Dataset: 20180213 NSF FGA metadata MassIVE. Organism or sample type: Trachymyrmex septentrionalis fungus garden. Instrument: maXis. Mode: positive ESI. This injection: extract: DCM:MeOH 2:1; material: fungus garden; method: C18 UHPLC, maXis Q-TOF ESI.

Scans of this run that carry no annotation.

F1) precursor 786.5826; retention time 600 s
|Peak m/z|RelativeIntensity|
|---:|---:|
|111.080|43|
|184.071|91|
|195.004|42|
|207.175|38|
|241.187|44|
|319.195|41|
|423.357|38|
|439.230|50|
|538.282|38|
|550.323|40|
|560.327|60|
|674.461|99|
|675.447|67|
|685.474|37|
|743.818|47|
|784.473|104|
|784.553|121|
|786.580|1000|

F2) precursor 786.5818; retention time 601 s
|Peak m/z|RelativeIntensity|
|---:|---:|
|183.121|34|
|184.079|78|
|214.995|34|
|267.132|45|
|309.067|36|
|345.223|34|
|529.120|32|
|560.309|60|
|672.452|47|
|673.453|59|
|674.469|90|
|675.382|46|
|675.465|45|
|782.618|36|
|784.134|32|
|784.487|32|
|784.565|121|
|786.585|1000|

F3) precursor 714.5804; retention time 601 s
|Peak m/z|RelativeIntensity|
|---:|---:|
|109.100|175|
|142.937|132|
|143.089|122|
|149.121|188|
|151.067|174|
|169.046|151|
|177.045|207|
|241.068|1000|
|242.063|122|
|280.271|168|
|297.117|335|
|419.291|123|
|495.288|148|
|497.302|144|
|575.510|326|
|577.513|122|
|706.195|148|
|714.575|128|

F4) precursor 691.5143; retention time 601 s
|Peak m/z|RelativeIntensity|
|---:|---:|
|135.120|23|
|163.148|26|
|251.210|29|
|263.146|22|
|337.271|23|
|465.243|39|
|466.268|25|
|575.516|62|
|577.375|53|
|578.391|39|
|579.399|241|
|579.500|55|
|580.399|63|
|597.508|24|
|689.402|35|
|689.503|195|
|689.557|78|
|691.523|1000|

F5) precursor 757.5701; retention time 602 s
|Peak m/z|RelativeIntensity|
|---:|---:|
|178.096|307|
|184.074|1000|
|194.997|338|
|319.205|393|
|323.214|352|
|335.223|341|
|337.271|307|
|400.234|372|
|431.256|522|
|445.325|297|
|515.382|720|
|515.431|314|
|516.391|358|
|615.549|689|
|616.529|850|
|645.436|574|
|691.498|519|
|692.483|352|

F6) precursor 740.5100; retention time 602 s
|Peak m/z|RelativeIntensity|
|---:|---:|
|133.108|93|
|147.089|83|
|147.119|101|
|162.154|88|
|164.016|141|
|203.200|79|
|231.213|76|
|240.039|94|
|264.242|101|
|331.172|79|
|393.246|92|
|575.462|90|
|599.506|1000|
|600.494|245|
|612.418|77|
|662.783|90|
|680.549|75|
|737.480|142|

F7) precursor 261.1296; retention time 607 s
|Peak m/z|RelativeIntensity|
|---:|---:|
|177.109|128|
|177.146|197|
|203.078|118|
|218.161|99|
|229.894|92|
|230.878|131|
|239.868|84|
|261.131|1000|

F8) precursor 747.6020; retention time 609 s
|Peak m/z|RelativeIntensity|
|---:|---:|
|119.963|826|
|153.095|834|
|161.136|612|
|163.151|719|
|169.014|669|
|181.097|686|
|203.184|595|
|365.172|603|
|395.259|768|
|424.371|719|
|437.338|619|
|692.580|810|
|699.546|669|
|718.552|785|
|744.524|1000|
|744.991|603|
|745.682|619|
|745.810|694|

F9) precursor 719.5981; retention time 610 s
|Peak m/z|RelativeIntensity|
|---:|---:|
|120.963|217|
|149.131|141|
|183.009|184|
|188.997|128|
|251.188|172|
|336.162|125|
|337.289|193|
|437.202|186|
|576.494|149|
|676.972|127|
|701.446|151|
|701.582|982|
|702.601|1000|
|703.570|358|
|715.647|144|
|716.586|158|
|717.454|207|
|717.552|363|

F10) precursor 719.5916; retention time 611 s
|Peak m/z|RelativeIntensity|
|---:|---:|
|229.196|203|
|264.207|140|
|297.143|141|
|575.485|141|
|576.519|187|
|579.527|148|
|597.464|137|
|617.540|159|
|639.471|148|
|701.585|1000|
|702.522|519|
|702.587|545|
|703.586|242|
|703.629|187|
|717.490|198|
|717.556|221|
|717.594|434|
|719.585|676|

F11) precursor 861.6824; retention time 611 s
|Peak m/z|RelativeIntensity|
|---:|---:|
|109.105|88|
|123.124|77|
|132.993|89|
|157.124|95|
|269.158|88|
|296.205|86|
|339.173|87|
|437.229|79|
|481.234|80|
|486.418|84|
|539.249|100|
|576.407|65|
|579.464|66|
|617.570|77|
|703.024|74|
|859.606|75|
|860.093|85|
|861.680|1000|

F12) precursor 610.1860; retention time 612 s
|Peak m/z|RelativeIntensity|
|---:|---:|
|149.048|303|
|167.059|306|
|221.088|436|
|239.095|601|
|267.003|314|
|281.050|500|
|285.010|605|
|286.010|231|
|299.063|345|
|300.066|240|
|303.020|176|
|326.965|216|
|344.963|217|
|355.076|1000|
|356.074|805|
|400.984|254|
|402.984|200|
|415.040|231|

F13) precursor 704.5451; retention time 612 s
|Peak m/z|RelativeIntensity|
|---:|---:|
|166.103|294|
|190.124|669|
|245.114|561|
|276.169|336|
|286.142|1000|
|293.207|277|
|304.155|554|
|305.149|456|
|322.159|828|
|323.179|556|
|407.357|321|
|434.288|716|
|435.295|304|
|462.289|583|
|480.302|387|
|639.497|341|
|645.531|287|
|702.590|267|

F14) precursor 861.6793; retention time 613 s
|Peak m/z|RelativeIntensity|
|---:|---:|
|187.142|1000|
|213.021|519|
|265.065|471|
|278.226|490|
|295.231|587|
|360.303|587|
|440.225|452|
|485.435|615|
|503.249|789|
|523.331|750|
|575.496|702|
|576.439|712|
|611.481|490|
|680.616|558|
|759.122|769|
|801.894|500|
|858.608|510|
|859.656|635|

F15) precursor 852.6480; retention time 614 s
|Peak m/z|RelativeIntensity|
|---:|---:|
|119.088|734|
|123.135|752|
|171.123|918|
|173.088|817|
|176.168|752|
|258.930|780|
|274.222|688|
|343.361|697|
|391.229|688|
|424.328|1000|
|486.002|761|
|509.238|734|
|639.511|725|
|791.730|872|
|792.693|697|
|794.556|817|
|849.585|890|
|849.705|918|

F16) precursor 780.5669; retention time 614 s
|Peak m/z|RelativeIntensity|
|---:|---:|
|149.033|98|
|156.092|89|
|176.984|89|
|184.072|1000|
|191.180|83|
|205.201|105|
|217.104|83|
|380.195|116|
|433.284|90|
|439.353|107|
|573.442|82|
|616.556|86|
|624.453|91|
|720.598|182|
|722.514|98|
|763.508|82|
|778.552|98|
|778.592|151|

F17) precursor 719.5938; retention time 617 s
|Peak m/z|RelativeIntensity|
|---:|---:|
|137.145|70|
|142.946|135|
|185.152|74|
|278.222|68|
|279.237|67|
|311.296|82|
|407.382|75|
|437.217|77|
|446.360|92|
|461.210|130|
|463.344|68|
|587.478|69|
|599.560|67|
|701.597|1000|
|702.590|498|
|703.614|208|
|717.440|219|
|717.580|139|

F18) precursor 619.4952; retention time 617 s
|Peak m/z|RelativeIntensity|
|---:|---:|
|269.933|148|
|290.929|230|
|331.957|181|
|353.965|149|
|373.956|155|
|393.969|171|
|413.986|288|
|415.980|141|
|416.963|195|
|455.991|533|
|458.003|142|
|475.991|252|
|478.003|488|
|540.011|1000|
|540.092|190|
|557.973|240|
|558.014|469|
|619.500|288|

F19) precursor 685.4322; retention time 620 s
|Peak m/z|RelativeIntensity|
|---:|---:|
|111.039|47|
|118.052|40|
|173.103|43|
|270.066|40|
|373.232|41|
|408.306|44|
|444.198|67|
|454.345|36|
|471.374|47|
|513.449|36|
|557.935|45|
|573.516|40|
|598.579|37|
|647.576|38|
|664.575|56|
|683.557|49|
|683.610|37|
|685.441|1000|

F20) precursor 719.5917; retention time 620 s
|Peak m/z|RelativeIntensity|
|---:|---:|
|159.076|302|
|263.248|208|
|437.191|278|
|461.216|520|
|551.356|225|
|577.516|212|
|606.434|231|
|607.404|236|
|609.387|217|
|659.550|255|
|701.586|1000|
|702.584|414|
|703.596|261|
|703.665|217|
|717.429|826|
|717.466|384|
|717.573|344|
|719.599|926|

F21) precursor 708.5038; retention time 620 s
|Peak m/z|RelativeIntensity|
|---:|---:|
|123.135|105|
|155.005|96|
|439.206|204|
|495.179|145|
|495.282|716|
|496.264|253|
|497.250|187|
|551.259|101|
|551.331|831|
|551.416|96|
|552.342|318|
|607.402|1000|
|608.386|319|
|608.457|122|
|609.369|123|
|663.474|331|
|664.463|302|
|705.616|108|

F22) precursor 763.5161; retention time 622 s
|Peak m/z|RelativeIntensity|
|---:|---:|
|98.080|78|
|100.071|57|
|100.902|86|
|101.071|1000|
|102.067|81|
|125.081|54|
|194.992|58|
|356.133|57|
|495.274|84|
|621.507|92|
|623.478|64|
|662.338|77|
|663.473|98|
|666.327|68|
|732.619|109|
|760.824|79|
|761.457|82|
|761.557|117|

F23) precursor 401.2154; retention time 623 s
|Peak m/z|RelativeIntensity|
|---:|---:|
|103.032|114|
|115.963|133|
|147.118|116|
|262.078|106|
|278.064|104|
|325.172|115|
|331.941|117|
|339.975|102|
|340.006|274|
|344.667|150|
|345.655|175|
|349.999|100|
|352.673|1000|
|353.177|523|
|353.666|198|
|354.692|117|
|354.970|104|
|399.217|122|

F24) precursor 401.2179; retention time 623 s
|Peak m/z|RelativeIntensity|
|---:|---:|
|115.953|246|
|116.967|157|
|149.120|162|
|266.090|150|
|317.146|185|
|325.664|167|
|337.982|135|
|344.653|155|
|348.045|138|
|352.677|1000|
|353.176|327|
|353.683|508|
|354.681|254|
|355.946|199|
|361.185|146|
|362.189|202|
|399.144|150|
|399.289|212|

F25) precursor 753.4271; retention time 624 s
|Peak m/z|RelativeIntensity|
|---:|---:|
|164.014|245|
|231.188|181|
|321.024|198|
|327.267|163|
|439.374|155|
|495.254|299|
|551.323|289|
|591.326|204|
|636.478|155|
|647.437|216|
|663.318|227|
|664.315|169|
|685.414|1000|
|686.412|547|
|692.355|216|
|694.422|268|
|709.494|155|
|712.959|171|

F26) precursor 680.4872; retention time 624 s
|Peak m/z|RelativeIntensity|
|---:|---:|
|175.155|74|
|244.229|69|
|275.136|75|
|323.282|77|
|383.151|87|
|439.193|274|
|440.208|145|
|441.198|102|
|495.266|946|
|496.267|307|
|551.328|1000|
|552.332|268|
|607.314|127|
|607.393|283|
|608.409|238|
|663.445|92|
|663.494|139|
|664.472|78|

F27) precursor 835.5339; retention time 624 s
|Peak m/z|RelativeIntensity|
|---:|---:|
|129.995|101|
|173.075|1000|
|174.082|85|
|175.084|93|
|223.034|78|
|223.054|98|
|225.043|188|
|280.251|95|
|337.143|82|
|355.047|82|
|372.083|103|
|403.007|83|
|453.289|107|
|503.144|102|
|685.441|138|
|747.287|78|
|749.988|85|
|833.613|137|

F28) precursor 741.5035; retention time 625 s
|Peak m/z|RelativeIntensity|
|---:|---:|
|139.109|120|
|162.964|191|
|219.182|120|
|220.005|157|
|244.180|152|
|271.232|125|
|306.278|160|
|355.053|110|
|483.227|130|
|512.495|137|
|525.224|137|
|532.455|108|
|599.490|268|
|600.519|228|
|602.578|114|
|686.453|131|
|686.781|161|
|741.507|1000|

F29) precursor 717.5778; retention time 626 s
|Peak m/z|RelativeIntensity|
|---:|---:|
|124.934|230|
|137.135|250|
|168.145|220|
|173.080|280|
|292.227|208|
|295.244|208|
|338.298|213|
|388.184|275|
|437.200|285|
|438.208|275|
|461.230|423|
|461.340|1000|
|462.184|401|
|462.326|287|
|462.365|309|
|619.474|218|
|701.581|245|
|717.587|916|

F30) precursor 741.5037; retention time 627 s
|Peak m/z|RelativeIntensity|
|---:|---:|
|115.966|82|
|119.093|92|
|147.122|78|
|185.110|72|
|187.140|70|
|189.027|93|
|263.235|88|
|324.165|87|
|335.214|98|
|353.333|94|
|355.150|93|
|461.341|96|
|599.446|88|
|599.502|108|
|678.592|78|
|686.459|116|
|737.503|70|
|741.507|1000|

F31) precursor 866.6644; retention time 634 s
|Peak m/z|RelativeIntensity|
|---:|---:|
|159.041|86|
|201.160|69|
|213.097|71|
|221.144|74|
|305.147|77|
|393.219|88|
|406.204|76|
|455.273|84|
|512.103|73|
|512.962|68|
|575.501|70|
|612.534|75|
|642.531|65|
|684.424|78|
|732.593|106|
|802.612|66|
|864.497|78|
|866.659|1000|

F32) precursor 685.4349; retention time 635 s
|Peak m/z|RelativeIntensity|
|---:|---:|
|105.068|207|
|176.975|294|
|177.164|207|
|252.124|203|
|275.121|157|
|299.896|193|
|354.963|166|
|413.247|184|
|451.281|226|
|577.399|145|
|615.474|1000|
|615.524|391|
|616.442|315|
|616.472|263|
|618.426|141|
|622.442|137|
|683.522|141|
|683.579|209|

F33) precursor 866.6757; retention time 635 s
|Peak m/z|RelativeIntensity|
|---:|---:|
|137.130|830|
|203.173|953|
|288.020|604|
|293.179|736|
|296.028|830|
|361.207|613|
|423.121|830|
|461.345|802|
|477.381|1000|
|483.238|802|
|641.515|708|
|642.520|944|
|734.628|613|
|741.391|604|
|811.017|830|
|863.548|708|
|863.616|632|
|864.601|736|

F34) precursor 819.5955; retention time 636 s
|Peak m/z|RelativeIntensity|
|---:|---:|
|133.976|610|
|158.957|591|
|187.145|598|
|226.122|494|
|234.000|445|
|268.114|561|
|325.307|451|
|371.233|457|
|475.252|555|
|549.495|543|
|565.345|512|
|650.564|421|
|666.524|470|
|719.591|451|
|750.606|445|
|768.623|427|
|817.604|1000|
|817.663|860|

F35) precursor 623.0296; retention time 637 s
|Peak m/z|RelativeIntensity|
|---:|---:|
|209.974|85|
|288.929|109|
|291.938|85|
|311.951|155|
|331.955|89|
|333.952|126|
|351.963|143|
|393.976|264|
|394.968|107|
|395.962|112|
|413.979|134|
|415.969|118|
|455.969|133|
|476.002|129|
|477.993|172|
|540.013|852|
|558.028|97|
|623.033|1000|

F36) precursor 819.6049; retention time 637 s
|Peak m/z|RelativeIntensity|
|---:|---:|
|106.944|115|
|167.104|139|
|204.183|163|
|333.887|135|
|461.381|115|
|681.316|112|
|705.450|145|
|708.457|152|
|734.309|154|
|739.984|130|
|741.995|112|
|750.240|126|
|772.651|167|
|773.467|119|
|789.685|121|
|817.596|198|
|817.658|134|
|819.602|1000|

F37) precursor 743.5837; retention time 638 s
|Peak m/z|RelativeIntensity|
|---:|---:|
|175.147|450|
|187.141|563|
|195.012|506|
|259.128|563|
|275.080|606|
|301.007|506|
|307.227|425|
|335.214|769|
|337.205|625|
|337.232|706|
|338.245|456|
|421.351|694|
|440.372|556|
|599.518|475|
|601.518|662|
|606.537|475|
|741.427|412|
|741.528|1000|

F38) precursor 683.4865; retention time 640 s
|Peak m/z|RelativeIntensity|
|---:|---:|
|97.096|92|
|122.106|116|
|163.144|86|
|203.178|82|
|207.175|89|
|275.264|81|
|327.214|80|
|359.256|142|
|386.310|81|
|486.365|108|
|509.284|79|
|551.312|80|
|603.433|84|
|615.440|111|
|615.493|1000|
|616.505|521|
|681.273|119|
|681.372|89|

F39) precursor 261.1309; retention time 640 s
|Peak m/z|RelativeIntensity|
|---:|---:|
|115.963|98|
|121.063|101|
|184.104|131|
|186.052|77|
|215.121|98|
|242.151|163|
|245.883|52|
|259.165|61|
|261.133|1000|

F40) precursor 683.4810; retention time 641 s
|Peak m/z|RelativeIntensity|
|---:|---:|
|221.152|73|
|287.086|96|
|314.269|68|
|336.172|62|
|344.968|66|
|438.281|79|
|461.302|65|
|496.366|70|
|533.232|69|
|564.508|60|
|615.488|1000|
|616.488|324|
|617.486|115|
|619.533|69|
|644.293|65|
|662.623|79|
|681.708|59|
|683.479|91|

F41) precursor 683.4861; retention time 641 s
|Peak m/z|RelativeIntensity|
|---:|---:|
|122.105|92|
|123.040|70|
|213.038|78|
|314.272|83|
|380.346|57|
|388.136|67|
|407.306|58|
|448.314|68|
|575.420|57|
|611.962|55|
|615.403|127|
|615.493|1000|
|616.501|241|
|616.542|140|
|617.483|166|
|645.105|59|
|681.272|57|
|681.605|65|

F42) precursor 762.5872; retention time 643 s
|Peak m/z|RelativeIntensity|
|---:|---:|
|157.103|544|
|164.010|1000|
|184.074|701|
|242.087|623|
|262.137|560|
|306.138|696|
|309.204|581|
|382.240|581|
|494.352|853|
|604.441|565|
|606.464|691|
|607.483|586|
|650.480|707|
|651.433|764|
|676.585|633|
|719.564|644|
|726.557|544|
|759.482|555|

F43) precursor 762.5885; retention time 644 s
|Peak m/z|RelativeIntensity|
|---:|---:|
|175.155|138|
|181.121|106|
|202.129|155|
|290.158|204|
|297.293|121|
|400.775|187|
|418.238|149|
|494.343|154|
|538.318|108|
|540.366|125|
|606.473|150|
|650.447|307|
|706.472|114|
|718.573|125|
|719.503|120|
|721.436|108|
|760.872|129|
|762.583|1000|

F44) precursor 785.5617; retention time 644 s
|Peak m/z|RelativeIntensity|
|---:|---:|
|174.958|147|
|184.071|450|
|195.019|130|
|206.124|132|
|206.998|144|
|351.260|160|
|494.281|141|
|547.303|141|
|686.143|161|
|696.628|177|
|715.592|135|
|717.516|189|
|717.584|1000|
|718.573|520|
|719.594|280|
|740.338|118|
|741.432|174|
|783.140|123|

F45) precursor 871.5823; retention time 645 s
|Peak m/z|RelativeIntensity|
|---:|---:|
|162.998|151|
|297.046|234|
|589.089|141|
|592.264|349|
|593.277|1000|
|593.338|175|
|594.282|302|
|687.607|132|
|691.976|130|
|700.492|130|
|701.468|151|
|738.643|130|
|767.567|168|
|854.930|149|
|867.618|153|
|867.676|264|
|869.629|211|
|871.595|157|

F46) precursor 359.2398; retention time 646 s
|Peak m/z|RelativeIntensity|
|---:|---:|
|163.064|47|
|213.110|155|
|359.237|1000|

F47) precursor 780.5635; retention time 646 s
|Peak m/z|RelativeIntensity|
|---:|---:|
|184.075|1000|
|243.169|112|
|262.227|112|
|269.005|198|
|329.181|176|
|357.213|140|
|386.230|166|
|477.315|193|
|525.332|112|
|616.523|112|
|641.510|142|
|659.185|142|
|717.583|148|
|776.620|144|
|777.589|133|
|778.467|159|
|778.517|189|
|778.652|110|

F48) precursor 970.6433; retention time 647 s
|Peak m/z|RelativeIntensity|
|---:|---:|
|137.129|116|
|151.152|117|
|162.128|114|
|163.138|144|
|167.992|1000|
|171.057|135|
|175.021|105|
|190.070|200|
|203.183|123|
|253.115|101|
|340.041|113|
|389.223|116|
|419.190|128|
|478.442|125|
|599.617|110|
|717.479|140|
|765.626|120|
|967.682|208|

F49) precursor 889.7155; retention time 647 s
|Peak m/z|RelativeIntensity|
|---:|---:|
|117.961|154|
|215.020|156|
|315.023|175|
|476.210|118|
|533.234|102|
|550.251|105|
|610.240|107|
|611.076|183|
|611.249|282|
|708.063|145|
|717.640|126|
|718.614|161|
|719.478|158|
|719.594|99|
|734.351|131|
|886.612|191|
|887.588|121|
|889.718|1000|

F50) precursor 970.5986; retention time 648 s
|Peak m/z|RelativeIntensity|
|---:|---:|
|109.101|187|
|122.103|212|
|167.999|1000|
|169.989|145|
|186.078|143|
|187.088|129|
|188.146|181|
|189.160|119|
|229.194|170|
|254.142|195|
|255.147|166|
|326.226|121|
|354.985|116|
|463.367|131|
|752.553|119|
|770.578|119|
|830.604|127|
|949.752|143|

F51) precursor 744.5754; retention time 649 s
|Peak m/z|RelativeIntensity|
|---:|---:|
|113.131|75|
|223.097|75|
|285.257|95|
|289.045|72|
|319.240|81|
|402.311|73|
|421.351|139|
|422.350|110|
|459.326|262|
|460.333|91|
|542.998|97|
|607.361|83|
|661.964|91|
|676.580|1000|
|677.586|521|
|678.609|74|
|701.577|78|
|742.732|106|

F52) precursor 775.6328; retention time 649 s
|Peak m/z|RelativeIntensity|
|---:|---:|
|102.078|94|
|184.066|155|
|186.019|75|
|203.175|97|
|211.030|80|
|283.163|88|
|370.205|71|
|516.503|95|
|603.580|81|
|615.528|72|
|641.530|86|
|717.577|74|
|732.984|78|
|733.590|118|
|772.567|91|
|773.566|104|
|773.616|93|
|775.632|1000|

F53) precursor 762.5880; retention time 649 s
|Peak m/z|RelativeIntensity|
|---:|---:|
|120.963|649|
|184.097|300|
|189.149|303|
|260.127|326|
|352.144|351|
|362.186|465|
|390.200|306|
|408.196|337|
|409.196|445|
|484.303|280|
|492.342|278|
|538.313|382|
|621.478|329|
|650.471|1000|
|676.611|357|
|718.568|391|
|719.453|365|
|759.624|397|

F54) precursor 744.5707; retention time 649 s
|Peak m/z|RelativeIntensity|
|---:|---:|
|108.085|55|
|147.111|79|
|272.949|76|
|293.193|54|
|306.276|61|
|317.198|54|
|333.206|66|
|422.333|84|
|422.366|62|
|423.336|63|
|459.320|105|
|459.354|72|
|578.364|54|
|676.590|1000|
|677.592|412|
|678.604|159|
|715.469|57|
|741.459|65|

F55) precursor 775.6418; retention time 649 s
|Peak m/z|RelativeIntensity|
|---:|---:|
|147.121|78|
|164.015|76|
|184.081|141|
|195.007|60|
|225.045|50|
|225.096|57|
|239.056|57|
|298.216|70|
|406.184|55|
|410.421|54|
|473.239|54|
|663.520|47|
|717.491|54|
|717.645|51|
|739.434|55|
|773.592|70|
|773.638|50|
|775.644|1000|

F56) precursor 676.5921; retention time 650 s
|Peak m/z|RelativeIntensity|
|---:|---:|
|168.990|905|
|201.204|558|
|239.240|558|
|247.199|895|
|257.196|716|
|341.321|505|
|391.186|505|
|420.291|758|
|439.379|568|
|497.385|1000|
|545.242|611|
|551.980|590|
|565.420|611|
|576.496|590|
|607.362|621|
|613.489|547|
|632.979|611|
|674.489|874|

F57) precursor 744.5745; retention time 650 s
|Peak m/z|RelativeIntensity|
|---:|---:|
|105.063|101|
|137.116|77|
|273.188|83|
|333.206|88|
|337.259|120|
|459.308|199|
|460.404|85|
|461.331|101|
|676.582|1000|
|676.759|80|
|677.396|81|
|677.505|160|
|677.584|556|
|677.680|129|
|678.562|283|
|678.632|122|
|700.996|78|
|741.036|76|

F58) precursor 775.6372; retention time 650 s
|Peak m/z|RelativeIntensity|
|---:|---:|
|164.019|889|
|184.086|940|
|281.139|1000|
|335.214|606|
|339.147|667|
|390.143|677|
|439.231|647|
|486.276|626|
|562.348|667|
|588.640|707|
|633.113|768|
|641.513|818|
|642.435|717|
|717.947|818|
|733.008|707|
|736.968|818|
|744.649|748|
|773.590|657|

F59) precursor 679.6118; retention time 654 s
|Peak m/z|RelativeIntensity|
|---:|---:|
|109.111|144|
|117.988|167|
|121.093|158|
|135.078|236|
|135.108|198|
|137.132|292|
|149.107|185|
|183.127|161|
|217.157|286|
|230.191|181|
|233.192|219|
|267.221|155|
|287.243|373|
|288.223|159|
|303.240|155|
|423.367|184|
|541.465|161|
|679.606|1000|

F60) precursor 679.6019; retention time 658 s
|Peak m/z|RelativeIntensity|
|---:|---:|
|115.078|532|
|121.102|537|
|123.115|478|
|133.103|689|
|135.117|1000|
|149.103|547|
|167.139|508|
|175.152|567|
|177.124|631|
|177.165|724|
|189.166|956|
|205.156|488|
|211.161|508|
|283.245|493|
|287.236|897|
|300.172|542|
|423.345|837|
|677.578|478|

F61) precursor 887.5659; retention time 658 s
|Peak m/z|RelativeIntensity|
|---:|---:|
|115.965|97|
|117.065|126|
|207.870|100|
|290.118|74|
|308.985|57|
|398.153|59|
|517.249|87|
|575.497|68|
|587.026|57|
|593.253|114|
|593.368|97|
|605.230|69|
|677.461|83|
|720.601|167|
|828.550|112|
|854.596|81|
|859.470|80|
|887.566|1000|

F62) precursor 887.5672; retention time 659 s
|Peak m/z|RelativeIntensity|
|---:|---:|
|156.988|717|
|318.997|470|
|391.198|537|
|412.348|410|
|516.218|559|
|575.248|522|
|592.260|642|
|593.276|1000|
|614.484|604|
|700.581|418|
|717.585|507|
|720.603|873|
|747.584|537|
|840.894|552|
|842.564|492|
|884.706|485|
|885.518|552|
|885.793|671|

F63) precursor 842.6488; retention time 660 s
|Peak m/z|RelativeIntensity|
|---:|---:|
|157.994|77|
|162.997|92|
|164.025|114|
|238.185|75|
|313.211|101|
|424.376|106|
|561.369|77|
|577.072|80|
|617.385|96|
|618.399|117|
|702.591|76|
|708.590|76|
|728.458|87|
|728.503|89|
|756.982|103|
|827.457|82|
|840.615|215|
|842.643|1000|

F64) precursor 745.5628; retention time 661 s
|Peak m/z|RelativeIntensity|
|---:|---:|
|133.087|373|
|141.083|355|
|222.156|309|
|302.200|373|
|345.259|386|
|385.236|364|
|411.207|332|
|423.271|323|
|423.359|336|
|521.290|936|
|608.516|355|
|633.434|1000|
|634.291|423|
|635.425|500|
|701.556|482|
|723.415|391|
|742.537|345|
|743.560|518|

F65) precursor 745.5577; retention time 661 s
|Peak m/z|RelativeIntensity|
|---:|---:|
|135.109|283|
|167.985|342|
|195.005|278|
|239.040|376|
|307.185|363|
|309.202|363|
|347.217|401|
|405.348|359|
|521.304|818|
|522.297|308|
|633.429|1000|
|634.416|367|
|635.426|447|
|635.469|388|
|690.456|274|
|741.508|278|
|743.562|380|
|743.612|401|

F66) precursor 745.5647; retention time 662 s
|Peak m/z|RelativeIntensity|
|---:|---:|
|175.036|295|
|239.131|256|
|263.159|182|
|322.259|236|
|339.260|195|
|409.192|271|
|445.353|207|
|459.314|219|
|459.361|200|
|493.041|204|
|600.484|207|
|633.433|1000|
|634.414|387|
|676.567|202|
|704.553|266|
|725.814|286|
|743.518|195|
|743.564|320|

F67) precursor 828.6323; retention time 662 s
|Peak m/z|RelativeIntensity|
|---:|---:|
|138.077|123|
|148.967|137|
|178.097|105|
|194.141|194|
|234.001|124|
|239.017|99|
|351.185|102|
|365.219|139|
|391.285|570|
|392.204|146|
|392.286|300|
|399.247|106|
|535.201|129|
|575.429|255|
|575.480|137|
|716.530|153|
|719.525|109|
|828.642|1000|

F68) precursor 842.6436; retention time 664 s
|Peak m/z|RelativeIntensity|
|---:|---:|
|117.958|57|
|165.924|68|
|235.112|56|
|247.005|71|
|339.190|82|
|448.345|59|
|460.089|62|
|687.621|91|
|728.519|74|
|729.507|72|
|730.534|122|
|733.479|79|
|800.589|59|
|801.582|60|
|839.704|70|
|840.020|64|
|840.587|98|
|842.652|1000|

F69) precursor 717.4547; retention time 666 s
|Peak m/z|RelativeIntensity|
|---:|---:|
|124.932|699|
|133.930|342|
|245.232|210|
|265.258|282|
|438.191|252|
|445.336|301|
|447.019|346|
|461.211|1000|
|599.510|233|
|619.447|263|
|621.496|229|
|625.974|312|
|648.573|203|
|649.021|301|
|700.572|214|
|701.549|210|
|714.592|447|
|715.548|304|

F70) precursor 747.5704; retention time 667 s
|Peak m/z|RelativeIntensity|
|---:|---:|
|176.100|25|
|186.000|28|
|195.081|26|
|229.171|26|
|301.992|25|
|309.201|30|
|348.110|31|
|412.209|28|
|522.300|33|
|523.329|55|
|633.427|79|
|634.443|38|
|635.446|191|
|636.440|102|
|660.253|33|
|676.578|32|
|745.548|391|
|747.568|1000|

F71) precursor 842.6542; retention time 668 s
|Peak m/z|RelativeIntensity|
|---:|---:|
|134.985|97|
|158.974|91|
|195.982|118|
|361.308|100|
|363.007|110|
|367.855|100|
|407.285|118|
|445.283|104|
|451.352|92|
|485.365|102|
|616.371|147|
|618.441|106|
|676.945|97|
|729.530|109|
|756.577|104|
|839.669|91|
|840.644|182|
|842.659|1000|

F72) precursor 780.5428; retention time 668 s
|Peak m/z|RelativeIntensity|
|---:|---:|
|109.054|155|
|121.104|134|
|164.008|126|
|184.073|1000|
|185.056|158|
|185.094|175|
|198.984|107|
|283.168|109|
|290.128|111|
|300.068|137|
|362.231|145|
|437.189|123|
|441.254|114|
|476.134|111|
|576.558|112|
|637.523|107|
|717.579|131|
|778.565|130|

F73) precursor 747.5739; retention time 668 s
|Peak m/z|RelativeIntensity|
|---:|---:|
|239.146|33|
|337.237|56|
|353.244|32|
|411.205|32|
|523.248|52|
|523.308|125|
|523.378|36|
|591.301|34|
|635.452|259|
|636.442|71|
|636.472|72|
|704.278|42|
|726.486|44|
|744.489|45|
|745.451|43|
|745.561|165|
|745.674|34|
|747.564|1000|

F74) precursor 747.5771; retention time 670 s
|Peak m/z|RelativeIntensity|
|---:|---:|
|174.996|91|
|184.893|94|
|204.142|90|
|337.236|102|
|395.352|89|
|409.137|135|
|409.194|93|
|448.975|96|
|503.254|87|
|521.301|89|
|522.309|123|
|633.428|350|
|634.398|141|
|635.461|162|
|717.569|106|
|745.552|898|
|745.643|196|
|747.576|1000|
